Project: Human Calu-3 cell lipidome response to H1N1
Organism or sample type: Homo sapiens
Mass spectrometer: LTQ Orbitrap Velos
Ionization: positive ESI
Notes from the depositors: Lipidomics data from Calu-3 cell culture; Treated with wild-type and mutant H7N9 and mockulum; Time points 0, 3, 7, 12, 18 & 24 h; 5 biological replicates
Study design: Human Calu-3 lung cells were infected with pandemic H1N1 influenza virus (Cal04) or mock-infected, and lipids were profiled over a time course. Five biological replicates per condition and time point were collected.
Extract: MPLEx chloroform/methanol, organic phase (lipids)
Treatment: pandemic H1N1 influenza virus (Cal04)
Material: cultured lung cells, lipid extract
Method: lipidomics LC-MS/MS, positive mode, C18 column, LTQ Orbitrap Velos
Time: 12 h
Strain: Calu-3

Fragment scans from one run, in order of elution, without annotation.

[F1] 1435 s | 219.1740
# Ion m/z,int
118.993,4
149.030,15
158.993,6
162.985,43
173.053,6
175.186,6
177.120,32
177.942,4
191.161,3
201.070,47
202.091,5
203.209,100
219.175,42

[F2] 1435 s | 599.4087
# Ion m/z,int
133.085,2
138.174,1
146.981,2
163.111,2
186.961,3
219.174,85
220.178,100
221.180,37
223.022,1
270.141,1
343.150,7
344.152,6
371.893,2
425.324,2
437.907,1
452.347,2
475.373,6
547.014,1
557.147,2

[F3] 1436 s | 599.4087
# Ion m/z,int
148.003,2
219.132,86
220.141,100
221.166,46
243.105,2
326.217,2
327.213,2
343.088,5
344.288,2
383.357,2
420.460,2
425.368,2
475.437,22
477.233,2
488.716,2
525.501,2
526.370,2
539.381,3
540.329,2
541.694,3
543.308,8
557.395,3
563.302,2
564.587,2
580.500,4
581.588,12
582.534,32
590.802,10

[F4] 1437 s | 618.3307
# Ion m/z,int
193.107,46
195.086,21
201.203,12
297.678,10
308.124,68
348.279,27
384.291,36
400.058,26
466.284,17
478.237,23
489.360,39
506.125,51
517.873,51
525.056,12
534.980,34
539.349,15
562.227,100
576.333,13
577.637,34
590.339,35
600.282,61
601.266,67
603.184,11
606.798,33
609.235,43
611.234,45
614.925,22
616.060,24

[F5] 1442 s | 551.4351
# Ion m/z,int
251.151,1
295.217,100
329.212,2
431.467,1
463.054,1
495.255,2
533.184,4
534.156,1
534.990,1
542.327,1
546.193,2

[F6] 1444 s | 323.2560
# Ion m/z,int
82.939,5
180.091,10
215.123,19
219.252,6
227.213,6
263.199,5
296.268,5
305.196,100
306.354,37
307.312,9
318.180,3
319.202,5
321.165,88

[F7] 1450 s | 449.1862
# Ion m/z,int
229.119,3
242.947,5
281.180,2
285.159,11
295.345,3
346.938,2
367.251,1
375.062,1
387.316,1
393.123,100
394.084,7
394.716,1
417.233,1
419.351,3
431.179,11
432.163,1

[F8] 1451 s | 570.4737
# Ion m/z,int
215.045,45
237.295,3
260.210,3
283.203,1
311.241,100
312.126,1
325.255,2
356.328,3
371.249,2
395.233,4
465.252,2
483.326,2
514.225,3
552.395,3
553.353,9

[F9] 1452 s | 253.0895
# Ion m/z,int
109.139,2
111.118,2
113.148,4
121.103,2
123.121,5
147.182,1
149.148,4
151.150,6
153.120,1
161.113,1
169.158,6
170.807,4
175.087,3
177.124,8
193.086,40
194.105,3
195.010,53
196.206,1
197.191,3
199.167,2
207.156,11
211.090,58
211.972,1
217.184,14
225.236,3
235.182,100
236.062,4
237.056,1

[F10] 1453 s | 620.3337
# Ion m/z,int
173.902,11
187.017,36
266.276,22
269.827,40
345.156,11
363.855,21
364.799,30
386.889,15
419.865,35
450.472,43
458.394,13
469.251,16
477.219,16
491.497,22
506.309,50
514.318,32
533.264,19
537.977,36
548.565,29
558.106,17
560.207,30
561.096,48
564.464,42
575.824,19
578.617,13
588.142,46
593.132,17
602.497,100

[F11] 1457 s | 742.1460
# Ion m/z,int
146.982,5
162.914,2
171.139,4
184.073,100
198.202,1
199.167,1
219.174,7
220.178,5
221.184,2
227.202,3
241.007,1
306.070,2
387.900,1
422.053,1
459.215,2
477.231,3
522.335,3
523.349,2
524.239,2
536.511,2
537.523,6
573.071,19
602.353,6
682.485,3
683.499,12
697.594,1
703.718,1

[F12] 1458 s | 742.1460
# Ion m/z,int
219.210,13
220.090,19
227.216,10
228.246,7
306.093,10
457.307,8
459.421,13
522.602,18
523.362,42
524.281,31
600.520,14
601.146,44
602.288,10
643.666,31
656.527,16
657.259,15
659.388,18
681.559,27
682.553,100
683.560,37
686.424,9
698.389,8
705.401,8
709.659,11
723.436,52
724.486,78
725.104,29
732.809,8

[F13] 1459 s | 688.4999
# Ion m/z,int
184.042,21
383.021,7
386.872,6
419.902,11
431.193,42
432.196,20
433.167,26
469.355,7
470.413,10
483.449,10
500.540,6
503.270,14
526.289,11
556.440,21
603.255,100
611.881,6
626.685,10
627.870,20
628.529,10
629.607,26
644.309,28
649.367,10
653.521,11
655.601,7
663.665,7
670.411,75
671.579,82
679.568,13

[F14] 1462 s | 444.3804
# Ion m/z,int
123.140,10
193.060,10
219.118,11
227.134,12
245.175,11
251.134,9
277.211,9
286.278,10
301.146,9
302.136,10
310.182,9
311.330,32
313.230,13
323.180,25
349.232,10
359.157,10
367.243,9
368.792,12
381.310,15
385.201,19
389.185,16
399.261,12
408.212,18
413.250,8
426.469,100
427.274,86
429.072,14
435.746,10

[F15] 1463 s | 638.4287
# Ion m/z,int
184.073,14
185.077,3
393.086,4
394.090,4
470.119,2
525.178,7
526.183,20
581.242,13
582.246,100

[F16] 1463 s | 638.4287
# Ion m/z,int
184.116,1
353.211,1
526.145,3
553.206,1
581.245,17
582.280,100
583.315,2
620.490,2

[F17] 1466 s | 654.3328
# Ion m/z,int
171.020,16
227.215,26
311.289,18
381.433,17
397.223,100
398.366,51
406.241,14
416.336,11
462.161,15
510.652,13
542.125,12
549.279,18
556.398,15
567.951,17
569.127,14
572.633,19
590.706,18
595.871,12
598.311,14
606.306,12
611.559,19
620.716,12
627.040,14
632.706,29
635.747,17
636.496,75
637.253,22
649.106,11

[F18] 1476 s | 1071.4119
# Ion m/z,int
132.901,3
267.888,4
277.227,3
285.033,3
287.103,4
289.782,3
293.048,3
304.941,15
347.084,12
433.120,62
459.089,3
479.079,30
497.092,4
511.105,100
529.116,7
634.309,3
722.852,4

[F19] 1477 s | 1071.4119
# Ion m/z,int
304.915,1
315.193,1
415.206,2
433.159,40
479.215,8
511.107,98
565.962,1
567.199,90
606.369,1
649.582,1
881.339,6
915.663,1
925.275,1
927.257,6
959.406,54
983.406,13
985.607,1
986.292,4
989.558,1
993.666,1
1014.617,4
1015.450,100
1016.497,6
1018.909,2
1039.284,2
1039.990,2
1053.031,4
1053.677,2

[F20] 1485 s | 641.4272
# Ion m/z,int
256.068,14
281.218,15
309.105,17
365.243,13
426.260,10
441.307,10
447.123,11
459.140,13
481.769,10
494.279,17
513.346,11
517.499,12
521.467,23
535.694,11
540.960,12
543.057,17
556.221,16
569.282,22
581.200,16
584.033,17
585.411,38
597.367,22
601.454,11
619.104,16
623.427,100
624.477,30
631.611,41
632.213,22

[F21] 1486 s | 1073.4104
# Ion m/z,int
433.083,6
435.210,23
479.210,6
480.154,4
511.126,9
512.203,15
513.074,50
513.704,7
567.608,4
568.394,4
569.161,45
647.452,4
814.420,6
929.492,4
960.637,10
961.355,42
964.474,4
982.718,6
985.461,10
986.473,9
1009.161,4
1013.784,11
1015.553,4
1017.261,100
1026.403,5
1029.676,5
1043.228,7
1055.440,6

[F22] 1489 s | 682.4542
# Ion m/z,int
286.187,17
327.317,23
361.188,29
427.240,20
429.002,19
510.692,23
536.523,31
537.234,39
569.610,26
570.325,16
588.298,49
597.321,37
611.206,25
612.439,18
621.402,33
622.268,38
623.394,18
624.395,28
634.923,23
637.380,78
638.277,29
646.446,23
653.196,31
664.385,86
665.310,100
671.968,17
676.240,20
678.850,18

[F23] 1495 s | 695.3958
# Ion m/z,int
91.013,3
111.847,2
184.073,10
273.077,2
290.106,2
353.187,20
423.116,2
506.353,5
511.157,3
525.218,7
556.986,2
581.277,34
637.341,100
674.566,2
695.389,13

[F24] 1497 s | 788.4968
# Ion m/z,int
183.965,100
184.923,5
367.148,4
428.238,4
430.192,3
504.999,7
506.449,7
510.236,3
522.456,4
564.341,3
570.660,4
603.516,29
604.345,4
647.489,4
684.743,5
690.630,5
701.547,4
703.468,5
728.412,4
729.666,9
732.468,4
742.673,6
744.466,4
745.496,4
746.281,5
752.667,5
770.629,13
771.666,25

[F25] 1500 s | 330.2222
# Ion m/z,int
130.128,2
153.066,4
158.024,2
159.185,6
172.131,2
197.067,3
209.102,7
221.904,2
231.052,2
238.247,7
244.912,5
252.005,6
253.111,8
254.027,15
256.113,3
267.130,4
270.217,29
271.271,20
272.063,4
284.322,9
286.067,5
287.327,6
288.083,7
294.342,11
298.276,38
302.042,4
312.328,100
313.206,27

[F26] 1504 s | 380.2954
# Ion m/z,int
224.004,1
252.820,1
268.123,60
314.315,4
321.186,5
323.334,1
324.301,41
325.072,3
352.902,2
362.300,3
363.200,1
375.043,1
380.298,100

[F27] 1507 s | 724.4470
# Ion m/z,int
185.022,4
363.703,5
366.149,4
484.265,5
492.879,4
550.545,4
565.266,6
566.415,10
567.206,4
568.315,4
586.698,4
589.424,4
601.522,5
625.643,7
626.714,6
637.383,40
639.495,18
661.418,4
663.295,7
664.541,5
666.540,23
679.972,5
688.332,3
692.388,3
705.743,10
706.573,16
716.912,4
724.454,100

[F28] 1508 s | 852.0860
# Ion m/z,int
547.335,9
570.347,12
645.469,9
666.526,9
667.630,14
669.467,13
690.065,9
706.704,9
749.459,19
750.606,8
753.791,16
754.752,18
759.139,10
764.584,18
767.264,25
791.477,25
792.526,52
793.654,90
794.509,20
808.932,14
812.258,9
817.185,12
832.220,10
833.627,24
834.433,55
835.144,100
837.945,9
842.948,23

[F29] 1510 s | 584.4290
# Ion m/z,int
184.117,5
219.186,16
220.253,22
229.089,49
298.151,4
311.308,100
312.308,5
353.256,5
371.216,28
423.311,8
463.428,4
498.855,5
508.655,5
522.265,7
524.290,19
525.345,7
526.239,17
527.256,11
528.221,12
539.492,6
541.323,9
542.476,6
548.284,7
549.484,9
566.342,46
567.444,84
575.788,14
576.450,9

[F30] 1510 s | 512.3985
# Ion m/z,int
104.107,100
105.110,35
106.050,2
106.111,4
125.000,4
133.086,2
167.980,6
184.073,15
185.077,4
186.078,5
451.254,13
512.397,56

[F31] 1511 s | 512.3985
# Ion m/z,int
104.086,4
105.092,11
167.922,7
255.219,5
283.268,6
327.256,6
365.939,3
381.250,4
407.426,8
427.121,6
430.216,4
434.343,3
438.528,5
449.318,4
450.310,4
451.254,100
452.255,13
453.158,7
454.112,6
455.060,5
466.758,3
468.308,6
476.198,7
482.196,5
494.253,43
495.351,75
497.024,5
503.916,5

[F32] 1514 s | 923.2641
# Ion m/z,int
299.026,1
315.057,3
333.067,2
415.111,1
415.141,1
437.034,3
477.066,33
493.097,100
495.076,2
511.107,9
671.135,1
923.263,41

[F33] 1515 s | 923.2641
# Ion m/z,int
314.973,1
477.078,12
493.125,100
494.244,2
671.221,2
845.385,1
923.276,66

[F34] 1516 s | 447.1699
# Ion m/z,int
141.145,7
159.107,2
177.186,3
195.070,2
205.056,2
215.123,8
222.961,8
241.057,2
253.199,2
259.064,14
271.280,6
279.129,15
280.234,2
289.199,8
307.249,3
325.087,2
335.087,44
343.080,4
369.243,2
387.228,2
391.048,100
392.115,5
400.352,1
411.375,3
428.287,3
429.325,12
431.036,74
431.696,5

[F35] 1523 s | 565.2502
# Ion m/z,int
159.072,1
185.116,1
215.117,6
223.091,2
238.970,1
241.201,4
243.145,1
271.243,10
279.049,11
335.130,21
370.972,2
377.103,3
397.119,1
453.088,11
509.167,100
509.946,2
546.528,2
547.341,5
548.377,2

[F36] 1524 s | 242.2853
# Ion m/z,int
114.103,4
134.055,2
142.121,5
144.939,2
169.078,3
170.113,2
182.169,35
182.948,13
186.040,3
192.205,7
195.093,8
197.186,4
197.875,3
199.207,3
199.975,6
200.863,9
209.254,9
210.161,6
211.828,5
214.190,12
224.205,100
225.115,61
225.959,3

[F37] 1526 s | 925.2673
# Ion m/z,int
283.018,2
301.023,2
317.055,3
335.064,2
415.144,1
417.109,1
439.032,3
477.066,3
478.068,4
479.063,37
493.096,8
494.100,11
495.094,100
497.074,3
513.105,8
665.509,1
673.143,1
925.262,41

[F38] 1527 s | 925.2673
# Ion m/z,int
439.027,1
477.024,1
477.994,2
479.009,14
480.119,2
493.176,15
494.121,19
495.066,100
496.093,9
664.490,1
665.543,6
673.181,2
747.243,1
840.648,1
864.605,1
906.696,1
925.274,70

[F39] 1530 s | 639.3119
# Ion m/z,int
147.117,8
148.120,5
161.132,1
190.167,1
260.992,4
261.996,1
262.997,1
307.108,1
308.113,1
337.023,10
338.027,10
339.029,7
364.175,1
365.178,1
393.086,14
394.089,23
395.091,18
414.059,1
415.061,1
449.146,1
450.152,3
451.154,2
470.121,2
471.124,2
526.183,1
527.186,2
583.246,2
639.311,100

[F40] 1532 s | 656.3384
# Ion m/z,int
227.282,2
281.104,2
357.283,2
385.286,2
390.365,2
412.162,2
429.191,2
499.060,2
527.506,2
536.070,3
536.856,2
559.505,3
571.194,4
573.198,3
576.941,2
589.290,2
596.399,8
597.400,3
600.242,6
611.104,2
612.147,3
620.516,6
628.076,6
638.309,12
639.346,100
640.222,7
641.468,2
652.166,2

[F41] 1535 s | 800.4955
# Ion m/z,int
184.091,100
311.229,7
450.384,4
470.386,5
524.351,5
591.761,4
593.686,22
615.472,7
617.280,6
622.517,8
642.605,7
645.744,4
655.607,4
659.755,10
660.432,11
680.044,6
697.609,9
712.666,6
713.548,16
715.497,15
740.425,13
741.653,5
744.490,11
758.441,4
765.485,6
768.525,4
782.581,23
783.649,10

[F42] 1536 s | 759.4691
# Ion m/z,int
183.987,36
185.006,2
217.055,9
219.155,23
280.971,5
282.021,2
429.114,1
430.104,2
468.222,27
503.259,2
504.171,5
524.240,100
524.923,2
564.462,2
573.715,1
574.367,3
605.620,3
628.725,2
630.203,73
631.326,2
674.168,1
685.781,4
686.462,16
699.435,2
700.330,3
701.450,1
741.610,6
742.422,12

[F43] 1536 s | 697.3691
# Ion m/z,int
95.086,2
106.884,1
119.092,1
120.967,2
147.117,4
191.142,2
260.993,3
307.110,1
337.023,11
363.169,2
393.086,29
421.157,1
449.150,4
469.119,4
490.269,2
525.179,6
540.625,1
581.242,6
606.368,1
637.305,100
638.310,4

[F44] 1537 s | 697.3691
# Ion m/z,int
427.247,1
441.381,2
491.462,2
533.422,3
551.516,1
555.628,3
559.474,2
565.581,1
573.475,2
576.312,1
577.591,4
599.513,26
600.290,1
609.377,1
612.134,2
637.316,100
638.342,6
639.514,5
641.411,1
651.429,3
653.406,2
654.444,5
655.659,1
661.547,2
662.341,2
665.460,3
669.312,1
679.158,12

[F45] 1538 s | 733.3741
# Ion m/z,int
184.017,100
221.156,1
431.365,1
458.201,2
472.444,1
482.505,1
483.364,1
496.495,1
531.631,1
547.470,3
553.602,2
584.601,1
604.365,2
609.488,2
612.609,1
630.447,2
635.475,1
645.913,3
648.283,3
673.442,6
675.170,5
690.772,1
697.065,3
700.473,2
704.710,1
715.298,14
716.365,4
724.461,3

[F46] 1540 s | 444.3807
# Ion m/z,int
110.969,6
175.871,5
211.187,6
218.138,5
225.983,5
228.238,5
243.095,5
311.294,100
331.826,6
341.018,7
342.961,4
423.218,7
435.887,5

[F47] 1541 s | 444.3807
# Ion m/z,int
154.114,1
177.006,2
181.102,1
246.190,1
250.115,2
283.204,2
293.245,2
311.221,100
312.350,3
318.114,2
325.268,3
340.213,2
344.209,1
361.123,1
367.157,1
373.957,1
384.244,8
385.221,5
386.293,3
388.240,1
389.424,1
400.198,2
403.261,2
408.213,1
415.161,2
426.195,7
427.283,11
429.171,5

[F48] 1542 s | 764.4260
# Ion m/z,int
183.986,2
285.103,6
327.065,2
328.050,12
518.352,2
545.320,1
546.297,100
547.250,9
579.631,1
666.533,3
704.394,1
708.424,4
715.566,1
736.467,29
737.437,6
746.625,2
748.516,1
749.456,3

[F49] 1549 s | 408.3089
# Ion m/z,int
121.066,2
177.167,4
213.069,2
215.047,3
221.257,28
222.145,3
223.215,3
248.134,3
250.168,19
257.164,3
264.814,4
266.127,14
267.181,6
270.214,4
282.104,2
313.925,2
322.993,3
341.141,2
348.858,2
362.313,32
364.136,4
367.247,6
376.397,10
377.364,8
381.340,3
390.324,36
391.276,7
408.307,100

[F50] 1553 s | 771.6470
# Ion m/z,int
183.954,100
184.917,16
186.100,4
286.955,4
387.364,3
407.207,3
491.355,3
504.443,3
537.417,4
549.244,5
564.940,11
580.567,4
630.397,4
649.218,4
657.617,4
667.524,3
669.020,3
673.542,6
686.349,6
710.227,5
711.421,7
712.550,60
727.494,4
728.752,10
744.066,4
753.576,14
754.623,23
769.271,3

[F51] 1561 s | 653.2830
# Ion m/z,int
99.026,4
147.117,2
255.024,1
273.034,1
311.087,1
329.097,18
353.000,4
385.160,4
409.063,16
465.126,1
485.094,4
541.157,58
597.220,100
653.282,38
